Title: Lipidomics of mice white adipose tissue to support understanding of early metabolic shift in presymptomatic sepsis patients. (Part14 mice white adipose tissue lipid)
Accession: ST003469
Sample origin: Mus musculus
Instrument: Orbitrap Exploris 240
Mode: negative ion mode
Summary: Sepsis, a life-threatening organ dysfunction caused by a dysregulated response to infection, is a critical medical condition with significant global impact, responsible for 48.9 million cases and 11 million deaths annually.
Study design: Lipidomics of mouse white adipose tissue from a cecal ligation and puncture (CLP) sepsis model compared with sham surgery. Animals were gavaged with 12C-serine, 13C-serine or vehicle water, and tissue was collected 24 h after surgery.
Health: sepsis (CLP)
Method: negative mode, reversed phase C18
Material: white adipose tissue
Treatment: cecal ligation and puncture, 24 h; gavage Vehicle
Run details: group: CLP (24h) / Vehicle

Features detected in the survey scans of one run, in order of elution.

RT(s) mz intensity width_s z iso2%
287 944.066 6.8e5 8 1 -
287 828.195 4.4e5 5 - -
287 837.175 3.5e5 5 1 95
287 847.161 2.6e5 7 - -
287 783.188 2.1e5 6 - -
287 892.027 1.7e5 5 - -
287 928.066 1.5e5 11 - -
287 507.122 1.4e5 6 - -
288 297.047 8.2e5 5 - -
288 907.059 4.7e5 10 1 48
288 847.086 3.4e5 6 1 92
288 915.190 3.3e5 5 - -
288 857.115 3.1e5 5 1 77
288 941.146 2.6e5 9 1 -
288 917.169 2.5e5 8 - -
288 227.493 2.4e5 6 - -
288 886.112 2.4e5 6 - -
288 887.114 2.2e5 6 - -
288 846.165 2.1e5 5 - -
288 581.139 1.8e5 6 - -
288 638.833 1.8e5 7 - -
289 942.068 5.5e5 8 - -
289 970.099 3.4e5 6 1 63
289 900.120 2.4e5 7 - -
289 923.142 2.2e5 8 - -
289 960.072 2.1e5 10 - -
289 434.872 1.9e5 12 - -
289 918.084 1.6e5 7 1 -
289 897.080 9.2e5 8 - -
289 878.157 7.4e5 8 - -
289 881.061 3.5e5 10 - -
290 890.091 3.5e5 8 - -
290 954.094 2.3e5 8 - -
290 845.165 1.8e5 4 - -
290 986.112 1.4e5 4 - -
291 922.027 6.8e5 11 1 -
291 906.062 4.2e5 9 - -
291 889.049 4.0e5 10 - -
291 915.090 1.9e5 9 - -
291 917.088 1.5e5 3 - -
291 920.029 1.0e6 11 - -
291 729.177 1.5e5 5 - -
291 927.066 1.3e5 3 - -
294 704.026 2.8e5 5 1 103
294 695.130 2.7e5 5 1 39
294 819.517 2.4e5 6 1 -
294 714.054 2.2e5 5 1 67
297 930.060 2.3e5 5 1 71
297 934.066 4.7e5 5 1 61
297 779.116 3.8e5 5 1 107
297 877.114 3.7e5 5 1 80
297 806.134 2.1e5 5 - -
297 871.006 2.0e5 5 1 40
297 937.015 1.8e5 5 1 84
297 948.118 1.7e5 5 1 59
297 820.064 1.4e5 8 1 -
297 965.990 1.3e5 5 1 55
298 903.980 8.7e5 5 1 -
298 857.131 5.4e5 5 1 50
298 938.089 3.8e5 5 1 96
298 974.020 2.0e5 5 1 76
298 807.135 1.8e5 5 1 39
298 912.016 1.7e5 5 1 -
298 818.066 1.6e5 7 - -
298 819.065 1.6e5 5 - -
298 923.038 1.4e5 5 - -
298 869.009 1.3e5 6 - -
298 870.008 1.3e5 6 - -
299 810.035 1.3e5 8 - -
302 920.031 1.3e5 5 1 -
302 221.889 1.3e5 20 - -
303 219.892 1.3e5 20 - -
304 341.049 2.2e5 22 1 -
306 303.939 1.6e5 20 - -
306 922.560 1.5e5 5 1 21
310 719.534 4.5e5 7 1 12
310 695.994 4.1e5 3 1 46
310 693.997 3.0e5 3 1 -
310 788.073 2.9e5 4 1 76
310 769.146 1.7e5 3 1 43
310 708.021 8.9e5 3 1 21
310 728.108 6.5e5 4 1 68
310 667.135 4.8e5 4 1 38
310 217.866 3.4e5 75 - -
310 712.058 2.1e5 3 1 -
310 720.078 1.4e5 4 1 67
310 702.030 1.3e5 3 1 -
311 764.036 3.9e5 5 1 62
311 774.066 1.4e5 5 1 46
311 754.008 1.4e5 4 1 101
312 563.130 6.2e5 5 1 34
312 738.135 3.6e5 5 1 40
312 745.115 1.9e5 4 - -
313 409.311 2.5e5 5 1 -
313 746.117 1.7e5 3 - -
313 729.177 1.6e5 9 1 -
313 747.115 1.4e5 3 1 -
314 671.099 5.7e5 5 1 41
314 822.529 1.4e5 7 1 -
314 542.178 1.4e5 6 - -
